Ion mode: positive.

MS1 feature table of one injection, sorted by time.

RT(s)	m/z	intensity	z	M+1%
1040	553.551	8.6e1	-	-
1040	659.522	7.6e1	-	-
1040	625.534	6.9e1	-	-
1040	581.586	6.6e1	-	-
1040	744.583	6.2e1	-	-
1040	730.597	5.9e1	-	-
1040	717.576	5.7e1	-	-
1040	761.600	4.8e1	-	-
1040	583.605	4.7e1	-	-
1040	352.300	3.7e1	-	-
1040	384.346	3.5e1	-	-
1041	587.512	1.2e2	-	-
1041	335.280	1.1e2	-	-
1041	577.543	1.1e2	-	-
1041	525.510	9.3e1	-	-
1041	495.465	8.5e1	-	-
1041	405.318	8.4e1	-	-
1041	688.545	8.4e1	-	-
1041	685.443	8.1e1	-	-
1041	732.546	7.3e1	-	-
1041	635.634	7.0e1	-	-
1041	470.469	4.4e1	-	-
1041	472.385	3.8e1	-	-
1041	648.638	1.2e2	-	-
1041	714.615	1.0e2	-	-
1041	518.465	1.0e2	-	-
1041	492.447	9.7e1	-	-
1041	660.647	8.9e1	-	-
1041	655.556	7.1e1	-	-
1041	609.519	6.9e1	-	-
1041	486.392	6.4e1	-	-
1041	760.586	6.3e1	-	-
1041	723.599	4.8e1	-	-
1042	624.634	9.4e1	-	-
1042	502.419	8.1e1	-	-
1042	737.554	6.8e1	-	-
1042	740.651	6.4e1	-	-
1042	711.614	5.7e1	-	-
1042	716.703	4.9e1	-	-
1042	406.339	4.4e1	-	-
1042	506.453	1.2e2	-	-
1042	530.451	1.1e2	-	-
1042	532.485	1.0e2	-	-
1042	467.426	9.1e1	-	-
1042	411.356	7.7e1	-	-
1042	623.633	6.8e1	-	-
1043	493.448	9.6e1	-	-
1043	379.307	8.8e1	-	-
1043	673.539	7.0e1	-	-
1043	666.698	6.3e1	-	-
1043	409.354	5.7e1	-	-
1043	426.388	5.0e1	-	-
1043	718.707	4.8e1	-	-
1043	547.371	4.1e1	-	-
1043	992.763	3.9e1	-	-
1043	518.456	1.1e2	-	-
1043	630.585	1.0e2	-	-
1043	450.403	8.5e1	-	-
1043	617.482	8.3e1	-	-
1043	678.669	7.1e1	-	-
1043	697.597	6.7e1	-	-
1043	741.626	5.7e1	-	-
1043	790.618	4.9e1	-	-
1043	392.307	4.6e1	-	-
1043	718.560	4.2e1	-	-
1044	559.497	1.1e2	-	-
1044	647.597	1.0e2	-	-
1044	690.679	7.4e1	-	-
1044	660.508	6.9e1	-	-
1044	512.518	6.7e1	-	-
1044	368.312	6.0e1	-	-
1044	613.176	5.3e1	-	-
1044	725.628	4.2e1	-	-
1044	331.210	3.2e1	-	-
1044	582.591	1.1e2	-	-
1044	451.389	1.0e2	-	-
1044	540.454	8.6e1	-	-
1044	496.479	8.3e1	-	-
1044	612.174	7.1e1	-	-
1044	514.420	5.9e1	-	-
1044	800.661	4.5e1	-	-
1044	745.594	4.0e1	-	-
1045	657.560	1.0e2	-	-
1045	583.487	9.4e1	-	-
1045	644.612	8.4e1	-	-
1045	909.666	8.3e1	1	53
1045	635.612	7.4e1	-	-
1045	502.425	7.4e1	-	-
1045	471.372	7.0e1	-	-
1045	682.587	7.0e1	-	-
1045	539.429	6.8e1	-	-
1045	694.688	5.4e1	-	-
1045	377.318	4.5e1	-	-
1045	358.268	3.8e1	-	-
1045	904.700	1.1e2	-	-
1045	466.426	9.9e1	-	-
1045	607.600	8.9e1	-	-
1045	643.557	8.2e1	-	-
1045	405.319	7.2e1	-	-
1045	395.338	6.9e1	-	-
1045	354.288	5.4e1	-	-
1045	352.303	4.0e1	-	-
1045	355.292	3.4e1	-	-
1046	540.545	1.1e2	-	-
1046	452.406	1.1e2	-	-
1046	408.362	8.4e1	-	-
1046	595.598	7.7e1	-	-
1046	672.540	7.3e1	-	-
1046	704.548	6.8e1	-	-
1046	874.697	4.9e1	-	-
1046	434.364	4.8e1	-	-
1046	505.439	1.2e2	-	-
1046	561.504	1.1e2	-	-
1046	523.492	1.1e2	-	-
1046	493.441	1.1e2	-	-
1046	479.433	1.0e2	-	-
1046	668.591	9.0e1	-	-
1046	772.248	8.5e1	1	74
1046	421.350	8.0e1	-	-
1046	558.501	7.9e1	-	-
1046	447.373	7.7e1	-	-
1046	462.398	7.4e1	-	-
1046	837.587	5.7e1	-	-
1046	611.187	4.3e1	-	-
1046	789.610	4.1e1	-	-
1046	739.625	3.8e1	-	-
1047	688.548	1.2e2	-	-
1047	821.606	1.1e2	-	-
1047	682.608	7.1e1	-	-
1047	693.501	7.0e1	-	-
1047	758.601	6.1e1	-	-
1047	581.473	6.0e1	-	-
1047	406.334	5.4e1	-	-
1047	556.571	4.8e1	-	-
1047	291.257	4.8e1	-	-
1047	349.294	4.4e1	-	-
1047	398.362	3.7e1	-	-
1047	251.183	3.1e1	-	-
1047	712.618	1.1e2	-	-
1047	598.521	1.1e2	-	-
1047	545.462	1.1e2	-	-
1047	610.627	1.1e2	-	-
1047	559.487	1.0e2	-	-
1047	664.662	9.9e1	-	-
1047	569.482	9.7e1	-	-
1047	732.587	9.1e1	-	-
1047	437.380	8.2e1	-	-
1047	439.397	7.9e1	-	-
1047	786.656	7.4e1	-	-
1047	672.645	6.9e1	-	-
1047	431.334	6.8e1	-	-
1047	610.186	6.2e1	-	-
1047	533.372	5.8e1	-	-
1047	679.657	5.8e1	-	-
1047	818.662	5.4e1	-	-
1048	612.533	1.2e2	-	-
1048	495.455	1.0e2	-	-
1048	671.573	9.3e1	-	-
1048	654.585	8.9e1	-	-
1048	489.339	8.0e1	-	-
1048	658.633	6.9e1	-	-
1048	830.646	5.2e1	-	-
1048	777.575	1.2e2	-	-
1048	670.592	1.1e2	-	-
1048	479.424	1.0e2	-	-
1048	688.678	6.2e1	-	-
1048	555.588	3.5e1	-	-
1049	493.452	1.1e2	-	-
1049	567.564	9.5e1	-	-
1049	717.577	6.8e1	-	-
1049	512.522	6.6e1	-	-
1049	711.603	6.0e1	-	-
1049	597.616	5.2e1	-	-
1049	547.487	1.1e2	-	-
1049	613.513	9.7e1	-	-
1049	683.577	6.1e1	-	-
1049	426.400	4.8e1	-	-
1049	472.377	4.0e1	-	-
1050	742.619	9.5e1	-	-
1050	540.554	9.0e1	1	46
1050	558.490	8.5e1	-	-
1050	597.503	7.9e1	-	-
1050	715.609	7.7e1	-	-
1050	653.567	7.6e1	-	-
1050	540.444	7.5e1	-	-
1050	408.355	6.9e1	-	-
1050	704.703	5.6e1	-	-
1050	291.253	5.0e1	-	-
1050	756.627	5.0e1	-	-
1050	358.266	4.6e1	-	-
1050	182.191	3.7e1	-	-
1050	363.302	3.0e1	-	-
1050	584.501	1.2e2	-	-
1050	603.540	1.1e2	-	-
1050	504.444	9.3e1	-	-
1050	701.589	8.7e1	-	-
1050	742.632	8.4e1	-	-
1050	663.475	8.3e1	-	-
1050	713.607	6.2e1	-	-
1050	754.630	5.8e1	-	-
1050	470.464	4.8e1	-	-
1051	712.626	1.0e2	-	-
1051	616.477	1.0e2	-	-
1051	478.436	9.9e1	-	-
1051	616.577	9.5e1	-	-
1051	609.612	7.4e1	-	-
1051	582.486	6.3e1	-	-
1051	554.454	6.2e1	-	-
1051	583.609	5.0e1	-	-
1051	689.199	4.5e1	-	-
1051	229.144	3.4e1	-	-
1051	536.177	3.3e1	-	-
1051	610.616	1.2e2	-	-
1051	642.562	1.2e2	-	-
1051	553.535	1.1e2	-	-
1051	419.334	1.1e2	-	-
1051	554.562	9.5e1	-	-
1051	380.330	7.8e1	-	-
1051	435.370	6.3e1	-	-
1051	444.346	4.9e1	-	-
1051	392.313	3.3e1	-	-
1052	585.495	1.1e2	-	-
1052	539.522	8.8e1	-	-
1052	437.375	7.9e1	-	-
1052	726.637	7.8e1	-	-
1052	788.615	4.9e1	-	-
1052	702.229	4.6e1	-	-
1052	865.663	4.2e1	-	-
1052	492.442	1.1e2	-	-
1052	568.575	1.1e2	-	-
1052	463.396	1.0e2	-	-
1052	703.568	1.0e2	-	-
1052	517.442	9.8e1	-	-
1052	417.312	8.8e1	-	-
1052	397.342	8.6e1	-	-
1052	661.490	8.1e1	-	-
1052	439.392	7.8e1	-	-
1052	555.461	7.3e1	-	-
1052	690.534	6.2e1	-	-
1052	716.562	5.7e1	-	-
1052	832.656	4.2e1	-	-
1053	660.637	1.2e2	-	-
1053	537.506	1.1e2	-	-
1053	664.670	8.5e1	-	-
1053	502.422	7.2e1	-	-
1053	763.527	6.1e1	-	-
1053	498.504	5.7e1	-	-
1053	741.641	5.6e1	-	-
1053	760.580	4.6e1	-	-
1053	770.626	4.5e1	-	-
1053	720.725	4.2e1	-	-
1053	547.491	1.2e2	-	-
1053	459.352	1.1e2	-	-
1053	629.547	8.7e1	-	-
1053	745.596	7.7e1	-	-
1053	655.561	7.5e1	-	-
1053	411.353	7.3e1	-	-
1053	467.433	7.2e1	-	-
1053	488.404	6.7e1	-	-
1053	471.367	6.5e1	-	-
1053	724.623	6.0e1	-	-
1053	718.719	5.3e1	-	-
1053	338.342	5.0e1	-	-
1053	725.641	4.9e1	-	-
1053	403.304	4.7e1	-	-
1053	259.155	2.9e1	-	-
1054	611.518	7.5e1	-	-
1054	610.187	6.1e1	-	-
1054	688.199	5.9e1	-	-
1054	416.313	4.3e1	-	-
1054	762.227	3.2e1	-	-
1054	461.379	1.0e2	-	-
1054	676.661	9.2e1	-	-
1054	701.606	9.1e1	-	-
1054	583.493	8.6e1	-	-
1054	383.333	4.8e1	-	-
1055	495.454	1.1e2	-	-
1055	611.536	9.3e1	-	-
1055	569.480	9.3e1	-	-
1055	425.373	8.1e1	-	-
1055	476.417	7.1e1	-	-
1055	726.645	6.9e1	-	-
1055	610.196	6.3e1	3	178
1055	665.663	5.6e1	-	-
1055	215.126	4.5e1	-	-
1055	558.481	1.0e2	-	-
1055	559.492	9.3e1	-	-
1055	466.433	9.1e1	-	-
1055	678.679	7.8e1	-	-
1055	647.636	7.0e1	-	-
1055	182.191	3.9e1	-	-
1055	1000.302	3.9e1	-	-
1055	999.298	3.9e1	-	-
1055	998.305	3.8e1	-	-
1055	432.353	3.4e1	-	-
1056	459.344	1.1e2	-	-
1056	478.432	1.0e2	-	-
1056	371.281	9.6e1	-	-
1056	668.609	8.3e1	-	-
1056	706.678	7.0e1	-	-
1056	420.347	5.8e1	-	-
1056	259.159	3.5e1	-	-
1056	705.539	8.6e1	-	-
1056	658.636	6.7e1	-	-
1056	667.563	6.5e1	-	-
1056	584.603	5.2e1	-	-
1056	663.661	5.2e1	-	-
1057	415.305	1.1e2	-	-
1057	593.575	8.7e1	-	-
1057	544.475	8.6e1	-	-
1057	653.555	7.1e1	-	-
1057	474.381	6.3e1	-	-
1057	523.862	3.6e1	-	-
1057	702.564	1.1e2	-	-
1057	313.236	1.0e2	-	-
1057	540.544	9.6e1	-	-
1057	721.570	9.1e1	1	60
1057	605.583	8.4e1	-	-
1057	422.365	6.0e1	-	-
1057	625.628	5.6e1	-	-
1057	624.548	5.6e1	-	-
1057	660.515	5.1e1	-	-
1057	490.353	5.1e1	-	-
1058	707.503	8.2e1	1	69
1058	450.391	7.7e1	-	-
1058	516.439	7.4e1	-	-
1058	399.309	7.4e1	-	-
1058	714.597	6.5e1	-	-
1058	621.428	5.9e1	-	-
1058	460.367	5.8e1	-	-
1058	359.243	5.4e1	-	-
1058	229.143	5.3e1	-	-
1058	637.657	5.0e1	-	-
1058	611.630	5.0e1	-	-
1058	718.706	4.2e1	-	-
1058	479.430	1.2e2	-	-
1058	515.432	8.2e1	-	-
1058	709.538	6.6e1	-	-
1058	595.498	6.4e1	-	-
1058	652.575	5.6e1	-	-
1058	635.430	5.1e1	-	-
1058	716.704	4.0e1	-	-
1059	533.369	9.6e1	-	-
1059	541.444	8.7e1	-	-
1059	663.480	8.2e1	-	-
1059	446.338	7.8e1	-	-
1059	672.523	6.2e1	-	-
1059	702.688	4.9e1	-	-
1059	452.404	1.1e2	-	-
1059	489.417	9.6e1	-	-
1059	624.633	9.5e1	-	-
1059	671.552	8.4e1	-	-
1059	413.279	6.2e1	-	-
1059	751.524	5.2e1	-	-
1060	506.459	1.2e2	-	-
1060	565.534	1.1e2	-	-
1060	217.106	1.1e2	-	-
1060	443.338	1.1e2	-	-
1060	612.532	1.1e2	-	-
1060	540.454	9.2e1	-	-
1060	668.591	7.6e1	-	-
1060	781.194	7.4e1	1	59
1060	645.506	7.1e1	-	-
1060	405.322	6.2e1	-	-
1060	779.235	5.4e1	-	-
1060	367.320	5.0e1	-	-
1060	773.251	3.9e1	-	-
1060	761.226	3.5e1	-	-
1060	789.631	3.1e1	-	-
1060	512.415	1.2e2	-	-
1060	630.593	1.2e2	-	-
1060	518.467	1.0e2	-	-
1060	510.498	9.9e1	-	-
1060	411.361	9.2e1	-	-
1060	621.617	8.6e1	-	-
1060	732.617	8.3e1	-	-
1060	380.333	8.1e1	-	-
1060	611.511	7.7e1	-	-
1060	582.490	7.2e1	-	-
1060	583.598	4.6e1	-	-
1060	734.562	4.6e1	-	-
1060	373.243	4.5e1	-	-
1061	610.628	1.1e2	-	-
1061	526.531	8.6e1	-	-
1061	408.351	8.0e1	-	-
1061	471.372	6.8e1	-	-
1061	744.582	6.7e1	-	-
1061	688.683	5.6e1	-	-
1061	694.504	5.3e1	-	-
1061	758.593	3.9e1	-	-
1061	759.604	3.8e1	-	-
1061	523.856	3.6e1	-	-
1061	584.499	1.1e2	-	-
1061	728.607	1.0e2	-	-
1061	409.355	8.0e1	-	-
1061	568.479	7.7e1	-	-
1061	417.314	7.6e1	-	-
1061	488.403	7.3e1	-	-
1061	713.621	7.1e1	-	-
1061	630.483	6.4e1	-	-
